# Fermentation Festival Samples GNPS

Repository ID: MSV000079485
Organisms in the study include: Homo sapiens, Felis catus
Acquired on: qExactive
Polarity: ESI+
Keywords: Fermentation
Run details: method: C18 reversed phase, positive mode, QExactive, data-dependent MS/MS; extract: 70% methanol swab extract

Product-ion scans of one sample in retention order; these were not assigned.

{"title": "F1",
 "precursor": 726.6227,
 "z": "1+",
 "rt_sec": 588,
 "peak_list": [[107.0858, 0.030], [109.1015, 0.211], [111.1171, 0.069], [121.1011, 0.119], [123.1172, 0.124], [135.1167, 0.147], [149.1325, 0.061], [171.1014, 0.136], [239.2369, 0.130], [247.2424, 0.068], [265.2526, 0.157], [313.2731, 0.343], [339.2886, 0.289], [355.2833, 0.164], [381.2986, 0.078], [409.3307, 0.146], [435.3471, 0.233], [577.5184, 1.000]]}

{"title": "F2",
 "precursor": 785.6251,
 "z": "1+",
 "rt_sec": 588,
 "peak_list": [[109.1012, 0.042], [258.7664, 0.038], [293.2070, 0.365], [321.2396, 0.276], [345.1946, 0.038], [489.2495, 0.039], [503.3715, 0.328], [529.3831, 0.066], [613.4818, 0.188], [641.5049, 0.053], [647.9817, 0.041], [648.0911, 0.042], [693.8098, 0.040], [728.7000, 0.043], [747.9355, 0.041], [785.6260, 1.000]]}

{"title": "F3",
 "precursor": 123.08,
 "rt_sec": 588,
 "peak_list": [[123.0793, 1.000], [123.0917, 0.627], [123.1169, 0.052]]}

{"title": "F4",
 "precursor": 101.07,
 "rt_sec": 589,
 "peak_list": [[101.0349, 0.489], [101.0714, 1.000], [101.0793, 0.158], [101.1077, 0.251]]}

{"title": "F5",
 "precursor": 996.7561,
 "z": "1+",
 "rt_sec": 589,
 "peak_list": [[147.1199, 0.475], [209.0479, 0.486], [214.9854, 0.249], [229.0012, 1.000], [247.0120, 0.265], [254.9610, 0.297], [267.0890, 0.345], [281.1055, 0.435], [283.0857, 0.219], [293.1412, 0.521], [297.1005, 0.275], [325.0777, 0.684], [339.0917, 0.336], [379.2503, 0.250], [409.1708, 0.443], [433.2980, 0.711], [493.2635, 0.218], [601.4846, 0.846]]}

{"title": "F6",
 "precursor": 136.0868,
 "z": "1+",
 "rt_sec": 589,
 "peak_list": [[107.0606, 0.023], [109.0109, 0.012], [109.0763, 0.276], [119.0604, 0.079], [121.0638, 0.011], [136.0867, 1.000]]}

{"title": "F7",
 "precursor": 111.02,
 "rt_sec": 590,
 "peak_list": [[110.0715, 0.034], [111.0443, 0.008], [111.0555, 0.015], [111.0679, 0.024], [111.0919, 1.000]]}

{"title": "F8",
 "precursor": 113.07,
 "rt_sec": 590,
 "peak_list": [[101.0198, 0.029], [113.0712, 1.000]]}

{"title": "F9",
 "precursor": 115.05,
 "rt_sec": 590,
 "peak_list": [[115.0504, 0.348], [115.0757, 0.179], [115.0870, 0.244], [115.0949, 1.000], [115.1226, 0.112]]}

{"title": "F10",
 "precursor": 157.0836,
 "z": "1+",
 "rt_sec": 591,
 "peak_list": [[111.0745, 0.032], [111.0915, 0.039], [114.1030, 0.033], [115.9642, 1.000], [121.1016, 0.022], [133.1782, 0.028], [133.9743, 0.192], [139.1117, 0.034], [157.0839, 0.533]]}

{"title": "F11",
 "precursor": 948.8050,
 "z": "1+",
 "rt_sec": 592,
 "peak_list": [[197.0117, 0.159], [213.0060, 0.256], [214.9855, 0.286], [229.0011, 1.000], [232.9956, 0.136], [240.9833, 0.136], [247.0118, 0.233], [254.9624, 0.256], [254.9988, 0.149], [267.0890, 0.149], [281.1055, 0.184], [283.0844, 0.126], [325.0761, 0.168], [339.0921, 0.124], [435.2762, 0.099], [493.2635, 0.104], [601.4854, 0.642], [769.6722, 0.655]]}

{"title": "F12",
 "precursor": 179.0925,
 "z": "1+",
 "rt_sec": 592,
 "peak_list": [[110.0714, 0.057], [120.0555, 0.046], [121.0764, 0.030], [136.0869, 0.062], [137.0821, 1.000], [138.1024, 0.093], [162.1023, 0.063], [179.0928, 0.199]]}

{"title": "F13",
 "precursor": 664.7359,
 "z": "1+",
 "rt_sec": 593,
 "peak_list": [[254.2838, 0.288], [258.2789, 0.026], [268.2995, 0.023], [282.3148, 0.287], [296.3309, 0.041], [464.5162, 0.037], [492.5495, 0.264], [494.5645, 0.123], [496.2698, 0.021], [510.5602, 1.000]]}

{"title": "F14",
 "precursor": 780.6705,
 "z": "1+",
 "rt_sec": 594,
 "peak_list": [[109.1014, 0.344], [111.1171, 0.057], [121.1013, 0.266], [123.1168, 0.170], [135.1168, 0.152], [149.1324, 0.059], [155.1431, 0.230], [183.1738, 0.053], [189.1635, 0.059], [239.2365, 0.101], [243.2109, 0.053], [261.2213, 0.150], [279.2314, 0.225], [467.4083, 1.000], [507.4019, 0.194], [535.4332, 0.110], [563.4678, 0.146], [591.4972, 0.155]]}

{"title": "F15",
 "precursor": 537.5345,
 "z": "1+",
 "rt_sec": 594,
 "peak_list": [[109.1015, 0.038], [281.2948, 0.235], [282.2785, 1.000], [299.0611, 0.034], [299.3054, 0.127], [300.0626, 0.032]]}

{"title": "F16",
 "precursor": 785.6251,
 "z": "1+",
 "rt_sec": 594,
 "peak_list": [[109.1014, 0.023], [143.8482, 0.017], [155.1429, 0.027], [183.1372, 0.023], [247.0769, 0.017], [279.2308, 0.027], [319.2234, 0.771], [467.4103, 0.104], [507.4070, 0.025], [529.3845, 0.283], [557.4177, 0.188], [585.4441, 0.173], [613.4803, 0.274], [641.5120, 0.029], [651.7213, 0.023], [785.6252, 1.000]]}

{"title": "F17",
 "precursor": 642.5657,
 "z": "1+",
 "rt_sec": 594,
 "peak_list": [[109.1014, 0.384], [111.1170, 0.109], [123.1168, 0.222], [125.1325, 0.056], [137.1323, 0.129], [151.1478, 0.054], [165.1632, 0.031], [207.2104, 0.028], [211.2053, 0.064], [225.2209, 0.227], [239.2364, 0.181], [341.2680, 0.034], [355.2836, 0.230], [369.2993, 1.000], [383.3148, 0.896], [397.3306, 0.153], [447.3456, 0.029], [537.4869, 0.567]]}

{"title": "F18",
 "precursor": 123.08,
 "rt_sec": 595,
 "peak_list": [[123.0795, 1.000], [123.0917, 0.818], [123.1166, 0.053]]}

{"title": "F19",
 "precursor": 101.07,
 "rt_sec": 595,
 "peak_list": [[101.0349, 0.596], [101.0713, 1.000], [101.0792, 0.185], [101.1077, 0.285]]}

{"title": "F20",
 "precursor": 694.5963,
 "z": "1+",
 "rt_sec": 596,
 "peak_list": [[109.1014, 0.438], [111.1171, 0.161], [121.1014, 0.329], [123.1168, 0.231], [135.1167, 0.377], [149.1324, 0.179], [151.1482, 0.140], [163.1479, 0.085], [251.2366, 0.219], [263.2360, 0.075], [265.2523, 0.168], [395.3142, 1.000], [397.3317, 0.511], [407.3138, 0.303], [409.3311, 0.622], [421.3297, 0.072], [447.3475, 0.069], [589.5188, 0.560]]}

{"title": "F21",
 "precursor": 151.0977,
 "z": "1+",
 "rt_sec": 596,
 "peak_list": [[105.0700, 0.023], [107.0606, 0.013], [107.0857, 0.043], [109.0649, 0.026], [109.0762, 0.085], [109.1013, 0.023], [110.0714, 0.437], [111.0793, 0.654], [124.0869, 0.137], [133.1006, 0.019], [134.0710, 0.092], [151.0976, 1.000]]}

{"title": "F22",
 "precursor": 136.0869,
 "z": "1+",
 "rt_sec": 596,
 "peak_list": [[107.0607, 0.020], [108.0557, 0.010], [109.0109, 0.014], [109.0762, 0.212], [119.0604, 0.080], [121.0887, 0.011], [136.0868, 1.000]]}

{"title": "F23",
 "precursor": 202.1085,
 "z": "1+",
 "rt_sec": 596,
 "peak_list": [[114.9566, 0.250], [120.0555, 0.088], [121.0636, 0.051], [128.9509, 0.083], [134.0712, 0.091], [161.0820, 1.000], [162.0896, 0.188], [175.0976, 0.216], [178.9598, 0.098], [179.0932, 0.077], [202.1081, 0.711]]}

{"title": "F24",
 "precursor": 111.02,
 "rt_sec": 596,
 "peak_list": [[110.0715, 0.050], [111.0443, 0.010], [111.0555, 0.015], [111.0678, 0.024], [111.0919, 1.000]]}

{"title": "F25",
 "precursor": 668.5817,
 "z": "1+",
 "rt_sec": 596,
 "peak_list": [[109.1014, 0.373], [111.1170, 0.152], [121.1013, 0.179], [123.1170, 0.197], [135.1166, 0.216], [137.1325, 0.105], [145.0854, 0.068], [149.1325, 0.086], [151.1480, 0.065], [225.2210, 0.163], [251.2366, 0.065], [265.2522, 0.192], [355.2846, 0.076], [369.2995, 1.000], [383.3150, 0.286], [395.3147, 0.379], [409.3308, 0.577], [563.5023, 0.547]]}

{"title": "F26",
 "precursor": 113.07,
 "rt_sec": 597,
 "peak_list": [[101.0011, 0.030], [109.0124, 0.027], [113.0712, 1.000]]}

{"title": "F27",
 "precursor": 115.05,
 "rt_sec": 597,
 "peak_list": [[115.0504, 0.483], [115.0757, 0.197], [115.0871, 0.221], [115.0949, 1.000], [115.1230, 0.097]]}

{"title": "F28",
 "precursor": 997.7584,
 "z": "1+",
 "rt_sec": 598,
 "peak_list": [[147.1197, 0.475], [209.0480, 0.353], [213.0064, 0.341], [214.9859, 0.264], [229.0010, 1.000], [230.0016, 0.274], [247.0115, 0.279], [254.9623, 0.263], [267.0901, 0.309], [281.1049, 0.382], [293.1399, 0.357], [325.0765, 0.637], [339.0929, 0.395], [409.1696, 0.288], [433.2982, 0.412], [434.3015, 0.348], [601.4867, 0.576], [602.4865, 0.744]]}

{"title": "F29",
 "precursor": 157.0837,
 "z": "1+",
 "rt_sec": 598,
 "peak_list": [[111.0747, 0.047], [111.0916, 0.033], [115.9642, 1.000], [120.9100, 0.025], [133.9749, 0.120], [134.9574, 0.028], [139.0754, 0.038], [139.1112, 0.052], [157.0844, 0.485]]}

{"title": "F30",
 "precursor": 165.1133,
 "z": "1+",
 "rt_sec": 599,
 "peak_list": [[107.0606, 0.104], [109.0764, 0.055], [110.0715, 0.054], [111.0796, 0.026], [111.0919, 0.115], [119.0859, 0.047], [121.0762, 0.041], [122.0713, 0.158], [123.0665, 0.076], [123.0803, 0.023], [123.0915, 0.089], [124.0870, 0.585], [125.0946, 0.108], [137.0596, 0.023], [137.0963, 0.022], [138.1024, 0.090], [148.0867, 0.346], [165.1134, 1.000]]}

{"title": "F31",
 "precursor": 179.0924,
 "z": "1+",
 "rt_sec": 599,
 "peak_list": [[110.0716, 0.035], [111.0920, 0.028], [120.0558, 0.036], [121.0762, 0.026], [136.0870, 0.049], [137.0820, 1.000], [138.1025, 0.085], [162.1023, 0.072], [179.0925, 0.240]]}

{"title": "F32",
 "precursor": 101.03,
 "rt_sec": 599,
 "peak_list": [[101.0348, 0.593], [101.0713, 1.000], [101.0792, 0.184], [101.1075, 0.288]]}

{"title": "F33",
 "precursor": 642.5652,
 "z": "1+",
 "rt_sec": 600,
 "peak_list": [[109.1014, 0.240], [111.1171, 0.061], [123.1168, 0.151], [137.1325, 0.069], [211.2053, 0.025], [221.2250, 0.025], [225.2202, 0.058], [239.2371, 0.234], [341.2678, 0.136], [355.2840, 0.169], [369.2994, 1.000], [383.3143, 0.164], [397.3302, 0.070], [537.4869, 0.116], [551.5019, 0.159]]}

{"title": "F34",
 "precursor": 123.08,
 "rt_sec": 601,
 "peak_list": [[106.0651, 0.029], [123.0794, 1.000]]}

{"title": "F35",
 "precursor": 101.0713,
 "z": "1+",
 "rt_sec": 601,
 "peak_list": [[101.0349, 0.615], [101.0713, 1.000], [101.0792, 0.195], [101.1077, 0.313]]}

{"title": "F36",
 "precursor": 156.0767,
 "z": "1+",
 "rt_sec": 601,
 "peak_list": [[110.0715, 1.000], [112.0872, 0.022], [114.0663, 0.137], [139.0738, 0.127], [156.0803, 0.131]]}

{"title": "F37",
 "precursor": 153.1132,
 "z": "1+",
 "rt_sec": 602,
 "peak_list": [[109.0762, 0.025], [110.0715, 0.095], [111.0667, 0.023], [111.0798, 0.063], [111.0918, 0.168], [112.0356, 0.022], [112.0871, 1.000], [117.9596, 0.028], [136.0868, 0.264], [153.1132, 0.513]]}

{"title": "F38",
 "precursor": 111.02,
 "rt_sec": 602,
 "peak_list": [[110.0715, 0.045], [111.0441, 0.009], [111.0556, 0.012], [111.0677, 0.024], [111.0919, 1.000]]}

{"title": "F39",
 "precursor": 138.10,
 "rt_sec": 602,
 "peak_list": [[110.0710, 0.010], [111.0918, 0.086], [120.0552, 0.014], [121.0761, 0.320], [138.1024, 1.000]]}

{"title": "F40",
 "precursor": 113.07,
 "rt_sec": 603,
 "peak_list": [[104.0049, 0.029], [113.0713, 1.000]]}

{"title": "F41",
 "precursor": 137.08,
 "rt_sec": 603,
 "peak_list": [[109.0761, 0.020], [110.0715, 0.188], [120.0558, 0.015], [137.0819, 1.000]]}

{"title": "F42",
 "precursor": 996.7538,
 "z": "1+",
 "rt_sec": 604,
 "peak_list": [[147.1197, 0.500], [209.0476, 0.448], [213.0057, 0.330], [214.9846, 0.258], [229.0011, 1.000], [247.0115, 0.226], [254.9624, 0.353], [254.9991, 0.218], [267.0895, 0.222], [281.1050, 0.325], [293.1408, 0.391], [325.0761, 0.634], [339.0908, 0.289], [379.2508, 0.234], [409.1700, 0.399], [411.1865, 0.224], [433.2971, 0.656], [601.4857, 0.857]]}

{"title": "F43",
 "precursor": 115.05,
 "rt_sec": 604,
 "peak_list": [[115.0501, 0.557], [115.0756, 0.236], [115.0870, 0.261], [115.0949, 1.000], [115.1234, 0.066]]}

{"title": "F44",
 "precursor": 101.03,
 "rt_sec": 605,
 "peak_list": [[101.0349, 0.545], [101.0713, 1.000], [101.0793, 0.154], [101.1077, 0.349]]}

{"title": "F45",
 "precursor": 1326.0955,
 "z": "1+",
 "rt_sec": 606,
 "peak_list": [[155.1429, 0.030], [383.3145, 0.194], [405.2966, 0.176], [409.3316, 0.064], [411.3446, 0.109], [431.3098, 0.054], [433.3297, 0.089], [437.3632, 0.106], [459.3426, 0.081], [461.3565, 0.027], [467.4089, 0.027], [493.4243, 0.024], [521.4565, 0.056], [523.4698, 0.031], [549.4859, 0.121], [571.4681, 0.108], [661.5381, 0.464], [687.5521, 1.000]]}

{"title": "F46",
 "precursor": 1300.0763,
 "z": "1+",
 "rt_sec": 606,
 "peak_list": [[109.1015, 0.044], [383.3152, 0.147], [405.2961, 0.134], [411.3459, 0.116], [433.3276, 0.089], [439.3770, 0.057], [461.3592, 0.051], [467.4081, 0.052], [495.4413, 0.096], [517.4230, 0.053], [523.4714, 0.093], [545.4547, 0.067], [661.5366, 1.000]]}

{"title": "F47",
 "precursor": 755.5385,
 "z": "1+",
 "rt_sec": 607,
 "peak_list": [[109.1011, 0.045], [120.8683, 0.047], [336.7043, 0.052], [383.3154, 0.218], [405.2956, 0.223], [411.3458, 0.066], [437.3615, 0.072], [459.3434, 0.056], [549.4846, 0.243], [571.4702, 0.191], [687.5536, 1.000]]}

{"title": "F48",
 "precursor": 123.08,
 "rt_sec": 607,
 "peak_list": [[123.0663, 0.138], [123.0794, 1.000], [123.0917, 0.733], [123.1169, 0.052]]}

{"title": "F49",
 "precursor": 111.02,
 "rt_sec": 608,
 "peak_list": [[110.0715, 0.044], [111.0441, 0.006], [111.0555, 0.010], [111.0678, 0.024], [111.0919, 1.000]]}

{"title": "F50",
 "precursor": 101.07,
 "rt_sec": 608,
 "peak_list": [[101.0348, 0.524], [101.0713, 1.000], [101.0792, 0.144], [101.1076, 0.299]]}

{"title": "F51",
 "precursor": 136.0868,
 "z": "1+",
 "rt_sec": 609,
 "peak_list": [[107.0606, 0.013], [108.0556, 0.012], [109.0108, 0.020], [109.0762, 0.347], [119.0605, 0.108], [136.0867, 1.000]]}

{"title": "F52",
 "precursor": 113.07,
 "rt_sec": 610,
 "peak_list": [[113.0711, 0.793], [113.0902, 0.924], [113.1074, 1.000]]}

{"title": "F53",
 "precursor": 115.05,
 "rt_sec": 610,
 "peak_list": [[106.9918, 0.076], [115.0501, 1.000]]}

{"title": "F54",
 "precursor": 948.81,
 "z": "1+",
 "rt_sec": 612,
 "peak_list": [[197.0117, 0.160], [213.0063, 0.328], [214.9855, 0.306], [229.0011, 1.000], [240.9826, 0.139], [247.0118, 0.208], [254.9620, 0.191], [254.9991, 0.203], [267.0894, 0.153], [268.9779, 0.132], [281.1044, 0.213], [283.0841, 0.118], [297.1005, 0.123], [325.0766, 0.227], [339.0923, 0.109], [435.2773, 0.122], [601.4855, 0.640], [769.6725, 0.709]]}

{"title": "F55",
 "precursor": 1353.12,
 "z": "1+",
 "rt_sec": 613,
 "peak_list": [[109.1015, 0.077], [383.3152, 0.292], [384.3189, 0.061], [405.2977, 0.190], [409.3297, 0.297], [410.3350, 0.072], [431.3121, 0.271], [432.3152, 0.132], [577.5199, 0.249], [578.5211, 0.193], [599.4984, 0.180], [600.5015, 0.156], [604.5399, 0.061], [662.5380, 0.061], [687.5521, 1.000], [688.5565, 0.882], [713.5666, 0.284], [714.5737, 0.341]]}

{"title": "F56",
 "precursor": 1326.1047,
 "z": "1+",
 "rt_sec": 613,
 "peak_list": [[383.3151, 0.494], [384.3177, 0.215], [405.2973, 0.351], [406.3006, 0.151], [409.3314, 0.199], [410.3328, 0.085], [431.3109, 0.188], [551.5009, 0.150], [552.5045, 0.132], [573.4849, 0.100], [577.5190, 0.239], [578.5215, 0.208], [599.5002, 0.172], [600.5049, 0.165], [661.5372, 0.526], [662.5411, 0.518], [687.5521, 1.000], [688.5562, 0.955]]}

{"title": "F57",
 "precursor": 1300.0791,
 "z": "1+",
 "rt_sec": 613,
 "peak_list": [[109.1016, 0.026], [239.2375, 0.048], [355.2837, 0.033], [377.2654, 0.033], [383.3152, 0.334], [405.2972, 0.212], [411.3457, 0.024], [551.5034, 0.275], [573.4836, 0.152], [661.5367, 1.000]]}

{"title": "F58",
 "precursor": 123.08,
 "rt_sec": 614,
 "peak_list": [[113.0136, 0.020], [123.0795, 1.000]]}

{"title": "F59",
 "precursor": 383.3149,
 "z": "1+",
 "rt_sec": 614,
 "peak_list": [[109.1016, 0.929], [123.1170, 0.479], [137.1328, 0.079], [239.2370, 0.241], [383.3159, 1.000]]}

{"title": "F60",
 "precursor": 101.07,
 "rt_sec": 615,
 "peak_list": [[101.0349, 0.614], [101.0713, 1.000], [101.0792, 0.160], [101.1077, 0.290]]}

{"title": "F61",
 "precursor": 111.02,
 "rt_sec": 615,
 "peak_list": [[110.0715, 0.037], [111.0444, 0.008], [111.0554, 0.013], [111.0680, 0.021], [111.0919, 1.000]]}

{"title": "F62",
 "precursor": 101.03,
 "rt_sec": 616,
 "peak_list": [[101.0349, 0.605], [101.0713, 1.000], [101.0792, 0.141], [101.1076, 0.350]]}

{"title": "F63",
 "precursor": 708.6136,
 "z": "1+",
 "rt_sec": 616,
 "peak_list": [[107.0857, 0.061], [109.1014, 0.238], [111.1171, 0.083], [121.1013, 0.161], [123.1170, 0.114], [135.1167, 0.181], [137.1324, 0.052], [149.1324, 0.097], [151.1481, 0.042], [163.1476, 0.053], [165.1637, 0.041], [247.2415, 0.097], [263.2363, 0.044], [265.2521, 0.259], [407.3146, 0.106], [409.3308, 1.000], [411.3463, 0.171], [603.5340, 0.278]]}

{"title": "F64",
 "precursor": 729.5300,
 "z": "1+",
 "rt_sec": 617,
 "peak_list": [[109.1014, 0.063], [239.2370, 0.119], [355.2867, 0.024], [383.3154, 0.433], [405.2972, 0.308], [551.5021, 0.298], [573.4838, 0.164], [661.5370, 1.000], [661.6500, 0.032]]}

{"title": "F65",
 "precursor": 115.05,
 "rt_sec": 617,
 "peak_list": [[115.0503, 0.614], [115.0752, 0.197], [115.0869, 0.312], [115.0950, 1.000], [115.1232, 0.104]]}

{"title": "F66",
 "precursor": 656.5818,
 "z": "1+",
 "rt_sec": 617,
 "peak_list": [[109.1014, 0.181], [111.1172, 0.053], [123.1169, 0.108], [125.1324, 0.022], [137.1323, 0.059], [151.1480, 0.022], [211.2052, 0.031], [221.2259, 0.025], [239.2365, 0.192], [355.2837, 0.107], [383.3150, 1.000], [411.3461, 0.069], [551.5027, 0.301]]}

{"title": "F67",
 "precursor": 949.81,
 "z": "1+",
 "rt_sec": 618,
 "peak_list": [[197.0119, 0.111], [213.0065, 0.277], [214.9852, 0.316], [229.0012, 1.000], [230.0011, 0.318], [232.9957, 0.185], [240.9835, 0.122], [247.0118, 0.240], [254.9617, 0.185], [254.9986, 0.210], [267.0895, 0.134], [281.1054, 0.134], [297.1004, 0.110], [325.0763, 0.138], [601.4846, 0.305], [602.4877, 0.587], [769.6757, 0.146], [770.6757, 0.730]]}

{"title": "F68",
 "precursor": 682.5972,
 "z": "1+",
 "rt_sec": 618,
 "peak_list": [[107.0857, 0.028], [109.1014, 0.290], [111.1170, 0.095], [121.1012, 0.128], [123.1170, 0.140], [125.1327, 0.050], [135.1168, 0.128], [137.1326, 0.073], [149.1324, 0.050], [151.1482, 0.047], [163.1479, 0.034], [165.1638, 0.036], [239.2366, 0.183], [247.2412, 0.081], [265.2522, 0.179], [383.3151, 1.000], [409.3308, 0.687], [577.5182, 0.416]]}

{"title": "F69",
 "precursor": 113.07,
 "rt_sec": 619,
 "peak_list": [[113.0600, 0.156], [113.0713, 0.728], [113.0904, 0.932], [113.1075, 1.000]]}

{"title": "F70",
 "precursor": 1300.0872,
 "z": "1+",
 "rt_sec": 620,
 "peak_list": [[121.9108, 0.053], [383.3166, 0.313], [405.2969, 0.246], [551.5040, 0.243], [573.4825, 0.068], [661.5364, 1.000]]}

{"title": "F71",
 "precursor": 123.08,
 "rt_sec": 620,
 "peak_list": [[119.1412, 0.019], [123.0795, 1.000]]}

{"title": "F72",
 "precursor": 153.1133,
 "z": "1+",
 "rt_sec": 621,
 "peak_list": [[107.0859, 0.021], [109.0762, 0.027], [110.0716, 0.112], [111.0802, 0.059], [111.0919, 0.187], [112.0360, 0.029], [112.0872, 1.000], [117.9597, 0.048], [136.0869, 0.267], [153.1132, 0.457]]}

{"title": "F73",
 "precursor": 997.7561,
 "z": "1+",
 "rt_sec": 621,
 "peak_list": [[147.1198, 0.542], [209.0474, 0.363], [213.0062, 0.270], [214.9857, 0.277], [229.0012, 1.000], [230.0016, 0.267], [254.9623, 0.315], [254.9995, 0.242], [281.1046, 0.331], [293.1423, 0.320], [325.0770, 0.523], [326.0760, 0.313], [339.0932, 0.266], [409.1719, 0.265], [433.2978, 0.457], [434.3023, 0.296], [601.4844, 0.445], [602.4898, 0.539]]}

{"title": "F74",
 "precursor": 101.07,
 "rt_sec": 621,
 "peak_list": [[101.0349, 0.568], [101.0713, 1.000], [101.0793, 0.197], [101.1077, 0.277]]}
